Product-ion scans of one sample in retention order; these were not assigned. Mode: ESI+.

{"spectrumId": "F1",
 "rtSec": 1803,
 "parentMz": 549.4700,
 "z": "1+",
 "MZ": [549.4696, 270.2784, 271.2817, 219.1738, 220.1771, 306.2138, 305.2106, 493.4057, 288.2889, 254.2833],
 "relInt": [100, 35, 30, 13, 9, 2, 2, 1, 1, 1]}

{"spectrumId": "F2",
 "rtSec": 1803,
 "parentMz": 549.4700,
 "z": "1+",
 "MZ": [549.4645, 270.2549, 271.2354, 219.1588, 493.3968, 220.1353, 531.4766, 305.1577, 306.1724, 492.4407, 271.8841, 532.4968],
 "relInt": [100, 80, 54, 15, 12, 10, 7, 7, 6, 4, 3, 3]}

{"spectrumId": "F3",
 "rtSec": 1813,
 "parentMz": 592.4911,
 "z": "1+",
 "MZ": [298.2746, 574.4927, 321.1806, 575.4601, 299.2333, 265.1822, 536.3723],
 "relInt": [100, 47, 20, 7, 6, 4, 4]}

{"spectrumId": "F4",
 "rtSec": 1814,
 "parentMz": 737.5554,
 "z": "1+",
 "MZ": [183.9827, 719.4691, 681.3886, 497.3214, 720.4716, 496.4219, 184.9479, 263.1793, 661.4987, 475.3251, 701.4107, 601.5204, 639.5334, 552.5032, 483.3728, 702.6205, 691.4323, 482.3391, 596.5139, 511.4125, 729.3146, 707.4674, 578.6251, 663.5067, 637.4521, 693.4205, 478.4174, 319.2453],
 "relInt": [100, 67, 28, 27, 25, 20, 19, 18, 13, 13, 12, 11, 11, 11, 10, 10, 8, 7, 6, 6, 6, 5, 5, 5, 5, 5, 4, 4]}

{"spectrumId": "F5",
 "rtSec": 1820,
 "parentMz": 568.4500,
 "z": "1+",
 "MZ": [568.4542, 298.3092, 512.3923, 550.4387, 442.3295, 316.3199, 332.2910, 358.2201, 299.3129, 372.3098, 195.1374, 494.3804, 300.3159, 297.1693],
 "relInt": [100, 59, 28, 11, 6, 6, 5, 4, 4, 4, 3, 3, 3, 2]}

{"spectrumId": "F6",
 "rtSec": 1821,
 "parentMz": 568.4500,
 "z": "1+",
 "MZ": [512.3846, 550.4729, 298.2785, 332.2804, 442.3395, 372.2957, 551.4474, 494.4008, 299.3071, 316.2721, 549.4980, 358.2338, 297.2535, 281.1340, 300.3677, 524.4604],
 "relInt": [100, 79, 69, 35, 31, 13, 12, 10, 10, 7, 6, 6, 4, 4, 3, 3]}

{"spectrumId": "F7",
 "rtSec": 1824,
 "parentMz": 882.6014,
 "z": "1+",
 "MZ": [184.0724, 283.0182, 444.1198, 748.4721, 321.1785, 236.7368, 800.0618, 211.8528, 616.3083, 801.3314, 143.0375, 321.8047, 632.0964, 157.9697, 124.0269],
 "relInt": [100, 11, 8, 8, 7, 7, 7, 7, 7, 7, 6, 6, 6, 6, 5]}

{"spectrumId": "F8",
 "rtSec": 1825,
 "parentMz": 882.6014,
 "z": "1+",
 "MZ": [864.5195, 622.4912, 795.6066, 282.9670, 865.7094, 623.4892, 621.6148, 824.6967, 683.5568, 184.0142, 784.5696, 544.3506, 846.9319, 873.9916, 697.5463, 600.4059, 286.9565, 605.5886, 826.5214, 847.6926, 838.8663, 823.4682, 599.4414, 597.4507, 627.6622, 577.5681, 497.2466, 753.5674],
 "relInt": [100, 78, 30, 21, 15, 13, 12, 11, 10, 10, 10, 8, 8, 8, 7, 7, 7, 6, 6, 6, 5, 5, 5, 4, 4, 4, 4, 4]}

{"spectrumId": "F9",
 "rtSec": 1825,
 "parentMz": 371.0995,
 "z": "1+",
 "MZ": [285.0085, 355.0686, 91.0572, 268.9775, 266.9977, 299.0608, 314.1852, 129.0538, 226.2524, 111.0437, 315.1922, 95.0853, 281.0499, 149.0444],
 "relInt": [100, 21, 17, 8, 6, 5, 5, 4, 4, 4, 4, 4, 3, 3]}

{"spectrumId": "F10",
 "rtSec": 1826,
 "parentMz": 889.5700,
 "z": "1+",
 "MZ": [283.0178, 184.0727, 284.0208, 285.0218, 505.2294, 607.5553, 255.2310, 629.5462, 212.2097, 846.1303, 314.1615, 298.1093, 96.9580, 144.9413, 327.9855, 595.3563],
 "relInt": [100, 47, 30, 20, 13, 13, 9, 9, 6, 6, 6, 6, 5, 5, 5, 5]}

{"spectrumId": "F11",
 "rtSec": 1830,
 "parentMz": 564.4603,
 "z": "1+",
 "MZ": [270.2571, 508.4214, 546.4807, 265.1252, 528.3497, 254.2372, 321.1868],
 "relInt": [100, 38, 22, 10, 8, 4, 4]}

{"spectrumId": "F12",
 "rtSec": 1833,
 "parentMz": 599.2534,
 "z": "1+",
 "MZ": [582.0889, 313.2340, 225.1596, 339.9969, 543.3247, 580.7124, 269.2030, 542.3672],
 "relInt": [100, 56, 31, 16, 10, 6, 4, 3]}

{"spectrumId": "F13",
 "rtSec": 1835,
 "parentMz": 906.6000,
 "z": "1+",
 "MZ": [888.6150, 646.5582, 906.6033, 889.6147, 870.5599, 847.6276, 611.5587, 819.7435, 871.6284, 815.6736, 862.4063, 721.4886, 645.4754, 522.4028, 844.5616, 299.9932, 284.0776, 860.4467, 298.3715, 513.2979, 710.7058, 668.3719, 627.6962, 787.3122, 833.4600, 877.7123, 609.4302, 612.4108],
 "relInt": [100, 63, 57, 24, 21, 15, 15, 13, 12, 11, 11, 10, 10, 10, 10, 9, 9, 8, 8, 8, 8, 8, 7, 7, 7, 7, 7, 6]}

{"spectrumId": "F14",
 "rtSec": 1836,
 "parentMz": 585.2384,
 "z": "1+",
 "MZ": [568.2540, 567.5834, 529.3450, 211.1323, 339.9763, 566.4691, 298.2258, 297.1537, 528.3586, 299.2830, 325.2248, 270.2359, 473.2208, 269.2065, 549.5722, 326.3165, 311.2737],
 "relInt": [100, 51, 43, 25, 18, 18, 16, 13, 9, 6, 5, 5, 4, 4, 3, 3, 3]}

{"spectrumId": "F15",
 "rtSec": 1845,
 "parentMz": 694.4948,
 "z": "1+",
 "MZ": [184.0726, 551.3258, 495.2716, 309.2786, 607.3971, 266.7010, 496.0376, 403.7565, 345.3353, 142.9576, 115.9532, 424.4377, 278.1385],
 "relInt": [100, 17, 11, 9, 9, 7, 7, 6, 6, 6, 6, 6, 6]}

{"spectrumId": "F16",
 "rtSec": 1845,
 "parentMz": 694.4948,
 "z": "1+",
 "MZ": [607.3832, 638.4001, 676.5281, 183.9994, 337.2704, 677.6009, 637.3439, 659.5079, 514.5024, 185.0825],
 "relInt": [100, 33, 22, 14, 11, 6, 3, 3, 3, 3]}

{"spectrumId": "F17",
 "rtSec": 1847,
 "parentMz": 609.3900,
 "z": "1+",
 "MZ": [298.3096, 497.2707, 299.3127, 496.2676, 553.3335, 337.2003, 590.4761, 591.4789, 237.1111, 552.3301, 281.1366, 141.0540],
 "relInt": [100, 44, 28, 22, 20, 8, 7, 5, 5, 4, 4, 3]}

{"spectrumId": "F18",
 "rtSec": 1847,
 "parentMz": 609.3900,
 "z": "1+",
 "MZ": [553.3358, 298.2834, 552.3866, 497.2838, 299.2700, 590.4887, 591.4886, 496.2916, 553.9984],
 "relInt": [100, 35, 33, 9, 8, 7, 5, 5, 4]}

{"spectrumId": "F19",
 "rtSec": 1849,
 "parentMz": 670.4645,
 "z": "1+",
 "MZ": [119.0850, 270.2776, 184.0723, 558.3023, 614.3663, 654.8994, 383.2176, 594.9338, 311.2950, 285.2058, 595.9337, 288.2900, 264.2667, 217.9499, 217.2070, 339.0545, 473.2365, 168.0891, 265.7872, 369.9479, 487.8676, 94.9224],
 "relInt": [100, 94, 94, 53, 37, 37, 24, 22, 20, 17, 16, 14, 10, 8, 8, 8, 8, 8, 7, 7, 7, 7]}

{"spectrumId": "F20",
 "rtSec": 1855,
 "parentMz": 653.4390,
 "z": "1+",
 "MZ": [635.4498, 533.3387, 597.3256, 515.3424, 517.3641, 341.3062, 369.2557, 259.0542, 625.3840, 199.0866, 251.0903, 365.2108, 229.0676, 383.2785, 367.3031, 634.6832, 277.0829, 169.0535, 239.1800, 171.0582, 569.3005, 636.3666, 213.0900, 185.0795, 267.2769, 541.2488, 596.4165, 159.0635],
 "relInt": [100, 75, 43, 32, 28, 17, 9, 9, 8, 8, 7, 7, 6, 6, 5, 5, 5, 5, 4, 4, 4, 4, 4, 4, 4, 4, 3, 3]}

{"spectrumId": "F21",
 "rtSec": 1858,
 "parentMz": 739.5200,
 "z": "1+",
 "MZ": [603.5580, 265.2125, 303.2778, 721.5245, 475.2606, 401.1838, 321.2039, 683.3955, 598.5327, 457.2469, 419.3307, 155.0116, 376.2908, 599.5421, 247.3011, 183.9904, 604.5277, 210.9730, 375.2826, 722.5320, 285.2584, 641.5432, 529.5863, 680.4379, 577.6680, 703.4255, 191.1824, 364.3972],
 "relInt": [100, 59, 54, 52, 42, 35, 26, 26, 25, 23, 21, 19, 18, 18, 17, 17, 17, 15, 14, 13, 12, 11, 9, 9, 8, 8, 8, 7]}

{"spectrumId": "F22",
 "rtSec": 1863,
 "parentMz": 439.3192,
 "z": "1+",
 "MZ": [439.3190, 383.1394, 383.2887, 233.1530, 327.0771, 307.1083, 363.1707, 327.2305],
 "relInt": [100, 11, 2, 1, 1, 1, 1, 1]}

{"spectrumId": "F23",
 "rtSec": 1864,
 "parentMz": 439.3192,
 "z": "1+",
 "MZ": [383.2119, 327.0189, 421.3098, 233.0857, 382.2669, 384.2256, 422.3206, 243.2070],
 "relInt": [100, 20, 17, 8, 6, 6, 3, 3]}

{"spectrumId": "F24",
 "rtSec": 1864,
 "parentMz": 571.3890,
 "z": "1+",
 "MZ": [459.2638, 515.3262, 403.2017, 233.1500, 571.3860],
 "relInt": [100, 32, 20, 5, 5]}

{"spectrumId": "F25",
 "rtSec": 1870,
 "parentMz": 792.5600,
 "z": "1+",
 "MZ": [607.5601, 606.5865, 605.5760, 774.5351],
 "relInt": [100, 18, 14, 4]}

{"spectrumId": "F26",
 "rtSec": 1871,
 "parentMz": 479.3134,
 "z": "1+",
 "MZ": [479.3134, 367.1886, 367.1074, 423.1698, 423.2523, 226.2517, 349.1782],
 "relInt": [100, 52, 25, 20, 10, 6, 3]}

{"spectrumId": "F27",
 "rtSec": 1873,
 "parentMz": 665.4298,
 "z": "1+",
 "MZ": [647.4429, 609.3704, 591.3887, 443.2672, 648.1929, 553.3287, 499.3419],
 "relInt": [100, 53, 12, 6, 5, 4, 4]}

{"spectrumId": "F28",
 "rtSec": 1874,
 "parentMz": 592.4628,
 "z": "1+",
 "MZ": [104.1068, 298.3101, 184.0727, 321.2063, 124.9993, 104.1278, 104.0857],
 "relInt": [100, 24, 17, 7, 4, 3, 3]}

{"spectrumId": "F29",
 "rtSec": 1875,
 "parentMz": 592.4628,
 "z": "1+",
 "MZ": [298.2942, 574.5033, 321.1723, 536.3409, 382.2469, 575.4427],
 "relInt": [100, 48, 22, 8, 3, 3]}

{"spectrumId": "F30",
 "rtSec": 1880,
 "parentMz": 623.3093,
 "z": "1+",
 "MZ": [567.3083, 606.2120, 267.2202, 321.9696, 511.2508, 357.0083],
 "relInt": [100, 64, 36, 17, 10, 3]}

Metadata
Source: Homo sapiens
Instrument: LTQ Orbitrap Velos
Preparation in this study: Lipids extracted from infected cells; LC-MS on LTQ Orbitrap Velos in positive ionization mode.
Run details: treatment: mock infection; method: lipidomics, positive ionization, LTQ Orbitrap Velos; material: cells; dose: MOI 5; strain: 2B4; time: 12 h post-infection
Dataset: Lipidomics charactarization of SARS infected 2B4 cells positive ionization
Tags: proteomics
